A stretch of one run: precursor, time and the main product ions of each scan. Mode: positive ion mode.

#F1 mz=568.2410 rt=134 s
244.1541   100% / 178.1253   48% / 568.2413   48% / 226.1396   46% / 216.1389   45% / 379.9987   40% / 550.2642   37% / 388.2090   27% / 346.0558   22% / 96.0455   21% / 558.6685   21% / 526.2122   21% / 182.0795   20% / 243.0481   19%

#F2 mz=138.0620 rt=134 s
122.0591   100% / 94.0632   99% / 95.0741   74% / 77.0400   59% / 80.0530   55% / 108.0858   48% / 109.0879   45% / 136.0714   42% / 94.0675   42% / 108.0786   42% / 91.0569   40% / 136.1213   37% / 110.0976   33% / 123.0726   30%

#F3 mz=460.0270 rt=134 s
130.0508   100% / 131.0427   52% / 105.9798   47% / 209.0015   17% / 172.1405   16% / 99.1062   16% / 228.9884   16% / 280.1433   15% / 301.0912   14% / 113.0473   13% / 442.1881   13% / 203.1490   12% / 249.1562   12% / 114.0445   11%

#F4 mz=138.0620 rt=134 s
122.0616   100% / 108.0800   91% / 94.0712   68% / 94.0625   60% / 95.0726   45% / 110.0942   44% / 123.0653   32% / 107.0792   31% / 80.0464   25% / 136.0785   23% / 124.0870   21% / 77.0390   21% / 95.0788   19% / 110.1008   19%

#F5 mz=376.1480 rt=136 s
201.1279   100% / 305.0720   20% / 279.0890   19% / 302.0378   17% / 241.0828   16% / 141.1049   15% / 158.0909   15% / 84.0462   14% / 173.1348   14% / 116.0745   14% / 241.0937   14% / 142.0475   13% / 220.0345   13% / 203.1469   12%

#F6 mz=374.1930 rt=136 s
118.0667   100% / 157.0758   100% / 175.0874   65% / 158.0619   50% / 119.0699   18% / 158.0824   17% / 200.0665   14% / 130.0622   11% / 173.0824   11% / 176.0868   11% / 299.0704   11% / 237.0792   10% / 315.1699   9% / 172.0778   8%

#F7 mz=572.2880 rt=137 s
245.1289   100% / 391.2355   95% / 219.1499   21% / 391.2512   19% / 392.2328   14% / 235.1424   13% / 265.1621   11% / 147.1107   9% / 129.1006   9% / 473.2451   8% / 265.1533   8% / 247.1579   8% / 392.2482   8% / 292.1669   8%

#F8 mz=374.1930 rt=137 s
157.0760   100% / 118.0662   99% / 175.0877   57% / 158.0606   51% / 130.0671   17% / 119.0710   16% / 127.1157   10% / 127.0445   9% / 127.0827   8% / 130.0617   7% / 213.0174   7% / 130.0513   7% / 144.1035   7% / 158.0780   7%

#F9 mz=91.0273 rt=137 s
65.0393   100% / 62.0183   20% / 63.0224   20% / 62.0139   5% / 51.0242   5%

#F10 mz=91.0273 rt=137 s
65.0408   100% / 65.0359   51% / 63.0222   35% / 65.0448   24% / 61.0065   13% / 62.0164   12% / 60.0002   8% / 75.0235   7% / 89.0409   6%

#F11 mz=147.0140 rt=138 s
91.0545   100% / 119.0503   24% / 65.0395   17% / 77.0396   4% / 92.0623   4% / 101.0397   3% / 130.0662   3%

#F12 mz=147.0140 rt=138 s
91.0544   100% / 119.0501   26% / 65.0373   12% / 101.0386   7% / 65.0427   5% / 103.0546   5% / 77.0383   3% / 120.0499   3% / 92.0581   2% / 132.0764   2% / 131.0645   2%

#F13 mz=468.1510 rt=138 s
287.1093   100% / 272.1020   93% / 423.1584   91% / 406.1792   68% / 287.0937   62% / 243.1157   61% / 321.1261   57% / 242.1011   49% / 272.0838   45% / 276.1073   42% / 142.0491   38% / 204.0670   35% / 288.1033   29% / 107.0581   28%

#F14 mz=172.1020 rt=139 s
91.0544   100% / 103.0534   25% / 123.0459   17% / 77.0384   14% / 136.0776   13% / 118.0612   11% / 118.0674   10% / 119.0507   10% / 118.0766   10% / 117.0565   9% / 107.0490   8% / 119.0428   7% / 95.0561   7% / 95.0463   6%

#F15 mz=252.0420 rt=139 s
162.0770   100% / 192.0549   41% / 148.0614   22% / 136.0645   21% / 135.0657   16% / 192.0463   15% / 188.0527   10% / 121.0524   9% / 188.0609   8% / 79.0626   5% / 119.0347   5% / 163.0863   3% / 137.0510   3% / 107.0714   3%

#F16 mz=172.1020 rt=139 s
91.0537   100% / 118.0642   37% / 117.0563   23% / 83.0914   18% / 119.0520   18% / 103.0566   17% / 119.0756   17% / 120.0840   16% / 77.0415   13% / 95.0517   11% / 65.0436   9% / 55.0623   9% / 117.0656   8% / 92.0600   8%

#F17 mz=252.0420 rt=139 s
162.0778   100% / 192.0533   28% / 136.0665   21% / 135.0660   20% / 148.0590   18% / 136.0583   16% / 188.0614   11% / 160.0632   11% / 136.0750   10% / 163.0862   8% / 121.0479   7% / 163.0792   6% / 120.0852   5% / 148.0678   5%

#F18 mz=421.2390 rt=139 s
222.1269   100% / 222.1368   27% / 223.1370   13% / 113.1242   9% / 231.0497   9% / 261.0583   9% / 175.0802   8% / 386.0426   8% / 285.0941   7% / 217.0318   7% / 153.1451   7% / 157.1083   6% / 185.0617   6% / 235.1218   6%

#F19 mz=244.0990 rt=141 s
148.0717   100% / 130.0625   79% / 88.0406   40% / 97.0663   25% / 226.1184   20% / 112.0555   11% / 121.0812   8% / 69.0732   6% / 121.0729   6% / 112.0483   6% / 149.0751   6% / 208.1143   5% / 136.0836   5% / 100.1145   5%

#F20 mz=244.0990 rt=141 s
148.0716   100% / 130.0614   73% / 88.0399   38% / 97.0654   26% / 112.0521   17% / 226.1180   16% / 208.1111   13% / 121.0781   10% / 136.0893   6% / 131.0694   4% / 96.0837   4% / 131.0623   4% / 149.0742   3% / 98.0691   3%

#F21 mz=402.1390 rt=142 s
120.0807   100% / 103.0546   11% / 146.0610   10% / 118.0654   5% / 121.0840   4% / 165.0564   2% / 136.0767   2%

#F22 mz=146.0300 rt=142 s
91.0526   100% / 91.0591   89% / 131.0619   34% / 131.0740   34% / 117.0602   34% / 65.0404   31% / 119.0473   23% / 65.0473   21% / 90.0531   21% / 107.0492   19% / 128.0515   18% / 115.0559   17% / 89.0494   12% / 77.0389   12%

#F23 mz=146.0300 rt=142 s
91.0552   100% / 117.0616   20% / 131.0731   19% / 128.0572   14% / 117.0553   13% / 118.0650   9% / 119.0489   8% / 65.0371   8% / 101.0380   8% / 101.0430   7% / 131.0470   6% / 131.0643   5% / 132.0745   3% / 74.0164   3%

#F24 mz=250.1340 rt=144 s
101.0583   100% / 101.0642   63% / 124.0430   14% / 168.0334   10% / 188.1329   5% / 204.0974   4% / 128.1069   4% / 186.1310   4% / 118.0636   3% / 140.1083   3% / 102.0635   3% / 132.0803   2% / 151.0798   2% / 98.0980   2%

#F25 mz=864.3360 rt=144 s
864.3373   100% / 276.1436   10% / 438.1934   8% / 420.1923   5% / 600.2597   4% / 276.1581   4% / 732.3026   3% / 438.2067   3% / 564.1697   2% / 847.3211   2% / 548.2301   2% / 97.0297   1% / 702.3284   1% / 258.1200   1%

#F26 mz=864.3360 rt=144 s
864.3331   100% / 438.2001   11% / 258.1353   4% / 276.1408   3% / 276.1527   2% / 420.1957   2% / 439.1921   2% / 600.2512   2% / 258.1487   2% / 600.2270   1% / 702.2719   1% / 702.3029   1% / 531.1815   1% / 577.1871   1%

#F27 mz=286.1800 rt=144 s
112.1116   100% / 122.1000   15% / 240.0859   15% / 175.1143   13% / 130.0478   13% / 148.0859   12% / 109.0696   11% / 98.0729   10% / 136.0743   10% / 158.0949   10% / 171.0938   10% / 284.0185   10% / 138.0891   9% / 148.0653   9%

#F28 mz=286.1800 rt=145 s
112.1143   100% / 179.0680   24% / 228.1195   16% / 161.0680   12% / 158.0773   12% / 94.9661   11% / 110.0564   11% / 107.0615   10% / 118.0585   10% / 253.1660   10% / 100.9345   9% / 167.1618   9% / 223.1234   9% / 140.0407   8%

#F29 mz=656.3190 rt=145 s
244.1306   100% / 314.1429   26% / 413.2231   16% / 396.2101   11% / 314.1567   10% / 413.2051   10% / 414.2403   8% / 245.1294   7% / 385.2137   6% / 414.2244   5% / 186.0866   5% / 610.1275   5% / 101.0714   4% / 343.2072   4%

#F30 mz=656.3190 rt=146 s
244.1295   100% / 314.1457   30% / 413.2088   22% / 245.1311   18% / 186.0887   11% / 385.2198   11% / 413.2278   9% / 320.9778   7% / 414.2138   7% / 342.1361   6% / 393.0699   6% / 227.1054   5% / 368.0898   5% / 640.2983   4%

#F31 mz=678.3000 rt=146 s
678.2967   100% / 617.1811   46% / 503.2911   41% / 204.0970   27% / 634.2239   27% / 329.1287   25% / 502.2324   25% / 661.2881   24% / 177.0866   22% / 204.0860   22% / 147.0434   21% / 634.1238   21% / 168.0727   19% / 385.0274   19%

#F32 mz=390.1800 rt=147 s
244.1534   100% / 226.1497   27% / 120.0814   16% / 245.1635   14% / 293.0623   13% / 151.0133   13% / 249.0994   12% / 273.9665   12% / 243.0764   11% / 355.0182   11% / 117.1023   11% / 272.1399   10% / 325.1494   9% / 162.0790   9%

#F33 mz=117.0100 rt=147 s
91.0562   100% / 89.0423   54% / 115.0572   37% / 58.0628   30% / 77.0369   26% / 90.0447   24% / 77.0426   13% / 89.0373   13% / 80.0508   8% / 77.0330   8% / 74.0138   7% / 90.0518   7% / 90.0385   5%

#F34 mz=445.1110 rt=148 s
309.0739   100% / 267.0504   42% / 309.0863   39% / 120.0816   36% / 130.0914   34% / 121.0285   26% / 177.1037   25% / 265.1177   24% / 120.0671   19% / 235.1388   18% / 229.0968   18% / 250.1565   17% / 160.0719   16% / 189.0547   16%

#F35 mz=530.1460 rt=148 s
519.2274   100% / 383.0860   50% / 518.2290   42% / 453.0884   35% / 518.2485   24% / 520.2185   16% / 501.2126   15% / 453.1144   14% / 454.1007   13% / 497.1230   12% / 498.1163   10% / 383.1031   9% / 299.1175   8% / 384.1033   8%

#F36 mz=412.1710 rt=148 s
162.0405   100% / 136.0622   84% / 265.1534   33% / 281.1024   26% / 130.0480   18% / 160.0797   15% / 173.0778   14% / 265.1658   13% / 120.0698   13% / 181.0805   13% / 248.1271   12% / 202.1239   12% / 331.1284   12% / 208.1157   12%

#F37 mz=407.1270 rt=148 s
181.0460   100% / 378.1810   90% / 112.0461   89% / 244.1539   81% / 262.0913   81% / 275.1140   78% / 100.0576   75% / 162.0241   71% / 362.1964   71% / 289.1343   69% / 128.0536   68% / 230.1079   63% / 249.0935   62% / 85.0307   56%

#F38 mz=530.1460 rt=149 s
518.2496   100% / 383.0904   78% / 519.2183   60% / 519.2389   54% / 453.0952   48% / 518.2290   40% / 501.2103   28% / 453.1156   25% / 520.2392   22% / 454.0925   21% / 459.1968   20% / 498.1307   14% / 208.1606   14% / 392.1369   14%

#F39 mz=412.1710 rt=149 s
136.0635   100% / 162.0414   59% / 281.0992   42% / 162.0478   31% / 265.1640   30% / 120.0725   26% / 266.1620   22% / 202.1318   21% / 95.0500   17% / 265.1461   15% / 214.1070   15% / 214.1181   15% / 354.0330   14% / 130.0568   14%

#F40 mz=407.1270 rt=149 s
244.1523   100% / 312.1544   36% / 160.0685   33% / 270.1367   30% / 332.1799   28% / 244.0865   24% / 115.0928   24% / 302.2914   24% / 136.0847   23% / 317.0839   23% / 244.1623   23% / 224.0782   22% / 323.2048   21% / 226.1945   19%

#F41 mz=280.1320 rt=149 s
202.0504   100% / 136.0632   84% / 201.0514   42% / 120.0782   29% / 146.0607   17% / 162.0410   16% / 235.1446   14% / 173.0518   13% / 119.0373   13% / 174.0599   12% / 174.1062   10% / 74.0272   9% / 135.0664   9% / 159.0918   9%

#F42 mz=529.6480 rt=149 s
518.2352   100% / 519.2239   48% / 383.0964   27% / 501.2052   18% / 453.1126   16% / 497.1246   15% / 520.2451   13% / 407.1082   12% / 373.1028   12% / 485.2262   11% / 163.0475   11% / 128.0697   10% / 129.0724   9% / 375.1644   9%

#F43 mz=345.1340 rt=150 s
236.1079   100% / 282.1133   68% / 118.0643   55% / 123.0819   49% / 194.1159   38% / 125.0627   29% / 254.1160   29% / 270.0826   28% / 225.0867   24% / 244.1302   23% / 253.1312   21% / 284.1163   19% / 138.0306   19% / 140.0640   19%

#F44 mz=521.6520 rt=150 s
502.2409   100% / 503.2565   26% / 383.0811   20% / 400.0685   16% / 479.1045   15% / 485.2208   15% / 403.2144   11% / 347.1909   11% / 191.0875   10% / 297.0408   10% / 226.0013   10% / 294.0485   9% / 227.9863   9% / 435.0831   8%

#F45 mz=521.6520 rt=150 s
502.2414   100% / 453.0955   65% / 383.0855   49% / 503.2456   28% / 343.2032   26% / 312.0539   24% / 502.2654   24% / 486.2327   23% / 120.0787   21% / 359.2343   20% / 226.1650   19% / 504.2415   17% / 223.0188   17% / 297.0342   17%

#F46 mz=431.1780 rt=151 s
323.1597   100% / 413.1955   45% / 158.0987   27% / 347.1702   26% / 185.1736   17% / 414.1910   16% / 185.1621   15% / 219.1179   15% / 285.1049   14% / 310.1269   14% / 258.1522   13% / 413.2242   13% / 185.0921   13% / 212.0694   13%

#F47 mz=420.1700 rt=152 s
249.1451   100% / 160.0735   67% / 84.0562   66% / 202.0967   50% / 297.1112   50% / 130.0840   50% / 142.0610   50% / 224.0726   44% / 116.0696   43% / 217.1110   41% / 190.0384   41% / 409.2512   41% / 420.1750   40% / 310.1028   39%

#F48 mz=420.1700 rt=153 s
221.1117   100% / 242.1418   92% / 97.0345   87% / 403.2249   78% / 173.1173   75% / 133.0637   74% / 258.1268   74% / 286.1515   74% / 186.9954   70% / 287.1205   70% / 271.0927   64% / 375.2031   63% / 144.0598   59% / 318.6566   57%

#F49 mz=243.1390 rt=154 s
153.1382   100% / 58.0651   73% / 96.0804   38% / 82.0658   25% / 121.0888   17% / 58.0704   17% / 136.1131   16% / 97.0790   16% / 81.0560   15% / 95.0840   13% / 119.0863   13% / 91.0571   12% / 80.0495   12% / 59.0481   11%

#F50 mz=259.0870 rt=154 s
120.0812   100% / 136.0757   60% / 118.0652   50% / 91.0551   37% / 103.0540   32% / 119.0486   30% / 146.0966   29% / 123.0501   16% / 123.0410   16% / 156.0840   16% / 136.0843   15% / 167.0858   15% / 165.0555   14% / 147.0444   14%

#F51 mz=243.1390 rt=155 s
153.1393   100% / 58.0655   77% / 96.0810   56% / 82.0672   19% / 95.0855   17% / 136.1137   17% / 119.0878   16% / 97.0913   15% / 109.1036   14% / 91.0549   12% / 94.0656   11% / 121.0938   10% / 59.0482   10% / 81.0575   9%

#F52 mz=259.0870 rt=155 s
120.0801   100% / 136.0748   35% / 103.0558   31% / 146.0967   30% / 118.0638   20% / 123.0429   18% / 165.0588   17% / 119.0536   17% / 91.0523   17% / 119.0706   17% / 102.0576   13% / 147.0457   12% / 136.0855   12% / 95.0514   12%

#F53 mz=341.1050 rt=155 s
207.0760   100% / 208.0785   16% / 191.0857   12% / 189.0767   9% / 133.0874   7% / 102.0562   7% / 195.1062   6% / 323.1270   6% / 324.1125   6% / 147.0795   6% / 203.0045   5% / 249.0893   5% / 236.0555   5% / 111.0843   5%

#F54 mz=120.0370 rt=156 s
77.0416   100% / 91.0569   46% / 103.0558   34% / 77.0361   26% / 103.0509   12% / 80.0502   9% / 94.0714   9% / 51.0273   7% / 102.0480   7% / 106.0661   6% / 93.0461   6% / 103.0639   6% / 65.0443   6% / 93.0348   6%

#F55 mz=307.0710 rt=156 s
174.0556   100% / 186.0538   51% / 232.0611   31% / 147.0447   28% / 172.0408   22% / 204.0340   14% / 148.0405   12% / 175.0647   9% / 130.0299   8% / 187.0624   6% / 261.0927   5% / 147.0542   5% / 203.0801   5% / 204.0809   5%

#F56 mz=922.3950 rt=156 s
922.3889   100% / 719.3146   15% / 720.3110   5% / 630.2609   2% / 391.1823   2% / 534.2433   2% / 532.2185   1% / 905.4280   1% / 880.3015   1% / 594.1783   1% / 322.1417   1% / 391.1662   1% / 631.2631   1% / 262.1461   1%

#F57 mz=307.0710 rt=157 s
174.0567   100% / 186.0541   48% / 232.0580   18% / 147.0483   16% / 172.0409   13% / 232.0689   10% / 148.0441   9% / 147.0413   5% / 187.0556   5% / 129.0329   4% / 175.0589   4% / 146.0552   4% / 175.0509   4% / 148.0365   4%

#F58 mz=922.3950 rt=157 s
922.3864   100% / 719.3049   17% / 720.3257   11% / 719.3306   11% / 630.2502   6% / 533.2258   5% / 376.0708   4% / 302.1393   4% / 895.3503   4% / 720.2874   4% / 262.1337   3% / 391.1874   3% / 874.8993   3% / 442.1607   2%

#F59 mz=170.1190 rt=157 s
130.0651   100% / 115.0555   35% / 155.0645   25% / 55.0557   13% / 97.0335   13% / 83.0915   12% / 144.0899   12% / 111.0362   12% / 79.0539   10% / 144.0759   10% / 156.0721   9% / 111.0493   8% / 83.0865   8% / 111.0415   8%

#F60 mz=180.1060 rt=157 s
121.0915   100% / 146.1029   63% / 120.0786   39% / 162.1260   34% / 122.0935   28% / 131.0588   19% / 138.1012   18% / 147.1038   17% / 146.0931   16% / 132.0807   11% / 138.1084   11% / 162.1430   10% / 149.0700   10% / 91.0551   10%

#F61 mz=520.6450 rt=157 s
500.2253   100% / 383.0988   32% / 501.2336   25% / 441.1803   23% / 441.2091   12% / 177.1006   11% / 497.1202   11% / 312.0553   10% / 297.0438   10% / 384.1040   9% / 453.1028   8% / 352.1906   8% / 455.2086   8% / 410.1006   7%

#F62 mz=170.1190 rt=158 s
130.0655   100% / 115.0539   20% / 111.0453   18% / 154.0682   14% / 115.0608   14% / 128.0496   11% / 118.0688   11% / 116.0494   10% / 144.0801   8% / 155.0633   8% / 109.0281   8% / 138.1040   8% / 155.0715   8% / 116.0603   6%

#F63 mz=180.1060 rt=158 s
131.0593   100% / 162.1305   80% / 121.0866   76% / 146.0968   59% / 138.1047   47% / 147.1057   25% / 124.0537   23% / 134.1036   17% / 150.0584   16% / 106.0657   14% / 162.0972   13% / 94.0651   13% / 77.0392   12% / 133.0919   11%

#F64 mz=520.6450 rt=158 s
500.2233   100% / 383.0912   70% / 501.2358   54% / 500.2465   51% / 312.0506   39% / 455.2032   26% / 441.1971   24% / 453.1025   20% / 441.1780   17% / 294.0941   15% / 296.9509   15% / 416.1407   14% / 367.1761   14% / 503.2544   14%

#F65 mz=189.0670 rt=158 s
144.0457   100% / 130.0665   55% / 116.0498   20% / 116.0591   15% / 116.0434   7% / 89.0359   7% / 131.0647   6% / 144.0763   6% / 118.0676   4% / 103.0554   4% / 117.0558   4% / 147.0714   4% / 172.0425   4% / 146.0989   4%

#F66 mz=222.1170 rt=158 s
162.1346   100% / 162.1252   82% / 121.0892   57% / 163.1352   49% / 160.1185   45% / 164.1052   45% / 160.1112   42% / 147.1025   34% / 204.1348   30% / 150.0889   28% / 122.0996   26% / 161.1203   22% / 176.1154   22% / 136.1102   22%

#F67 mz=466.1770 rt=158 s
234.1249   100% / 363.1670   94% / 216.1150   58% / 364.1691   36% / 216.1298   17% / 258.1302   12% / 217.1226   11% / 235.1265   8% / 466.1819   8% / 175.1391   7% / 258.1451   6% / 260.1086   6% / 70.0652   6% / 449.1940   5%

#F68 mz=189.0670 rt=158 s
130.0663   100% / 144.0459   82% / 116.0496   28% / 171.0956   10% / 144.0858   8% / 89.0380   6% / 131.0708   5% / 144.0767   5% / 131.0652   4% / 128.0500   4% / 103.0522   4% / 143.0755   4% / 148.1111   4% / 141.0572   4%

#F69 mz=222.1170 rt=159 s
162.1297   100% / 121.0877   29% / 160.1105   26% / 164.1106   24% / 160.1193   23% / 204.1390   17% / 186.1267   16% / 146.0960   11% / 134.0983   10% / 136.0795   10% / 122.0940   8% / 163.1319   7% / 148.1077   7% / 148.0729   7%

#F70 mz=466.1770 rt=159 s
234.1250   100% / 363.1692   79% / 216.1144   50% / 260.1000   15% / 364.1607   12% / 364.1763   10% / 258.1396   10% / 261.0007   8% / 276.1494   7% / 115.0908   6% / 448.1855   6% / 235.1312   6% / 289.0066   6% / 276.1349   6%

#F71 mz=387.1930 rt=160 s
177.1049   100% / 125.1028   71% / 125.0944   55% / 143.1076   54% / 126.0927   39% / 177.0974   37% / 121.0294   37% / 107.0841   35% / 139.0867   33% / 224.1449   33% / 129.0993   32% / 160.0729   32% / 196.1315   31% / 143.1166   30%

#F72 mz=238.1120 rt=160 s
136.0772   100% / 137.0848   73% / 194.1228   38% / 190.1284   26% / 143.0587   22% / 108.0807   22% / 121.0890   20% / 194.1001   19% / 122.0638   18% / 91.0509   17% / 174.1339   17% / 192.1408   16% / 148.1147   15% / 91.0592   14%

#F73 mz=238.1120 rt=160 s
137.0839   100% / 194.1181   73% / 136.0753   55% / 178.1267   33% / 91.0572   30% / 121.0892   30% / 122.0638   23% / 148.1115   21% / 208.1283   20% / 176.1101   20% / 161.1086   18% / 190.1225   18% / 179.1301   18% / 77.0374   17%

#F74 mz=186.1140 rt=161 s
142.0641   100% / 128.0510   68% / 127.0650   55% / 115.0622   52% / 115.0523   28% / 101.0419   27% / 171.1039   26% / 128.0625   22% / 154.0615   19% / 132.0771   17% / 118.0589   17% / 93.0674   16% / 129.0626   16% / 153.0578   15%

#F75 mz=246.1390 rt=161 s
228.1595   100% / 99.0444   22% / 146.0819   19% / 229.1652   10% / 128.0714   10% / 83.0878   5% / 72.0441   4% / 210.1493   3% / 112.1129   2%

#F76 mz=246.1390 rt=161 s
228.1595   100% / 99.0441   21% / 128.0711   14% / 146.0865   10% / 229.1649   9% / 146.0777   7% / 72.0453   6% / 83.0879   5% / 210.1514   4% / 111.0465   2%

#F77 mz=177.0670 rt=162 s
162.0833   100% / 72.0451   31% / 89.0388   31% / 121.0897   25% / 134.0826   24% / 103.0558   17% / 133.0821   17% / 136.0773   14% / 107.0638   13% / 120.0767   13% / 93.0546   12% / 76.0480   10% / 92.0500   9% / 147.0529   9%

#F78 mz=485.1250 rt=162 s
429.1881   100% / 383.0855   23% / 430.1949   21% / 453.0914   11% / 384.1643   10% / 383.1019   8% / 384.0914   7% / 230.0572   4% / 297.0415   3% / 312.0654   3% / 301.1016   3% / 257.0912   3% / 407.0885   3% / 439.1736   3%

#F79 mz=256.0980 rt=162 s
160.0719   100% / 238.1196   61% / 114.0639   25% / 151.0785   20% / 160.0830   16% / 137.0773   16% / 184.1016   16% / 83.0518   14% / 99.0428   14% / 114.0721   13% / 105.0344   13% / 161.0726   12% / 228.9890   12% / 146.0547   12%

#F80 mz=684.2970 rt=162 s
624.2800   100% / 667.2883   41% / 641.3077   31% / 625.2794   28% / 426.1770   21% / 642.3165   20% / 668.2944   17% / 641.2855   13% / 625.3043   5% / 159.0978   4% / 503.2343   4% / 184.0501   4% / 579.2708   4% / 483.2284   4%

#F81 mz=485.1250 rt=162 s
429.1896   100% / 383.0885   33% / 430.1944   24% / 384.1687   12% / 453.0920   7% / 384.0952   4% / 453.1076   4% / 297.0382   3% / 323.0526   3% / 312.0478   3% / 230.0566   2% / 383.1097   2% / 113.0740   2%

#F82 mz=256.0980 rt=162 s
160.0726   100% / 238.1241   32% / 111.0465   14% / 93.0734   13% / 114.0687   12% / 152.0930   12% / 137.0693   12% / 130.0672   11% / 192.1025   11% / 161.0737   11% / 210.1079   10% / 167.0884   9% / 210.1175   8% / 124.0486   8%

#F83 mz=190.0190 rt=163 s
144.0445   100% / 116.0477   31% / 116.0547   17% / 89.0380   8% / 145.0460   6% / 145.0530   5% / 89.0427   4% / 128.0552   4% / 148.1119   3% / 146.0992   2%

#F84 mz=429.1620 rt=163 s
384.1705   100% / 253.1938   52% / 369.0528   45% / 256.0863   35% / 385.1733   32% / 250.1564   31% / 357.2192   28% / 148.0736   27% / 171.1138   27% / 284.0685   27% / 120.0847   26% / 229.0692   25% / 182.0876   23% / 295.1046   22%

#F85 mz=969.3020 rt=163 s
969.2979   100% / 773.8514   3% / 447.2020   3% / 690.1159   3% / 720.2049   3% / 526.1169   3% / 725.1523   2% / 917.4597   2% / 616.1288   2% / 737.2474   2% / 496.1110   2% / 589.2468   2% / 741.7640   2% / 681.1660   2%

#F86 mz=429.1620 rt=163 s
118.0935   100% / 181.1092   94% / 411.1988   93% / 187.0767   78% / 166.0619   73% / 253.1999   70% / 329.2133   69% / 165.0551   66% / 369.2686   63% / 370.1534   63% / 143.1184   60% / 173.1004   59% / 384.1761   57% / 145.0494   57%

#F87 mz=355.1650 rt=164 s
222.1255   100% / 254.1501   38% / 265.0786   25% / 222.1525   19% / 236.1434   19% / 255.1602   19% / 164.1246   18% / 279.8369   16% / 243.1659   15% / 255.1461   15% / 147.0729   15% / 191.1143   14% / 190.1326   14% / 148.0941   13%

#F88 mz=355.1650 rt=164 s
222.1237   100% / 254.1497   95% / 190.1347   33% / 204.1102   23% / 338.1650   21% / 309.1798   19% / 122.0955   17% / 84.0410   16% / 238.1552   16% / 200.1183   16% / 176.1262   16% / 177.0896   16% / 136.1115   15% / 177.1059   14%

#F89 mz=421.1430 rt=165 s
393.2708   100% / 157.1034   81% / 203.1059   62% / 130.0876   60% / 320.1325   53% / 231.0435   47% / 112.0839   46% / 185.0952   46% / 297.9171   44% / 258.1425   43% / 87.0577   33% / 126.0256   33% / 217.1026   33% / 284.1077   33%

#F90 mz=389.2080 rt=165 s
129.1001   100% / 129.1090   46% / 84.0823   29% / 243.1773   26% / 84.0894   13% / 345.1229   12% / 112.9948   12% / 148.1020   11% / 240.1326   11% / 328.1612   10% / 181.0977   9% / 276.1630   9% / 214.9912   8% / 160.0751   8%

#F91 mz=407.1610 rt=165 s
177.0982   100% / 160.0702   24% / 118.0493   20% / 160.0806   18% / 407.1553   14% / 159.0999   11% / 107.0871   11% / 129.1071   10% / 134.1237   10% / 190.0964   9% / 150.0369   9% / 214.0724   8% / 110.0828   8% / 136.0843   8%

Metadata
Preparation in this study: Root exudates analyzed by UPLC coupled to Xevo G2-XS Q-TOF mass spectrometer in fast DDA mode.
Run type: pooled QC
Title: CoverCrop RootExudates LCMS/MS DDA
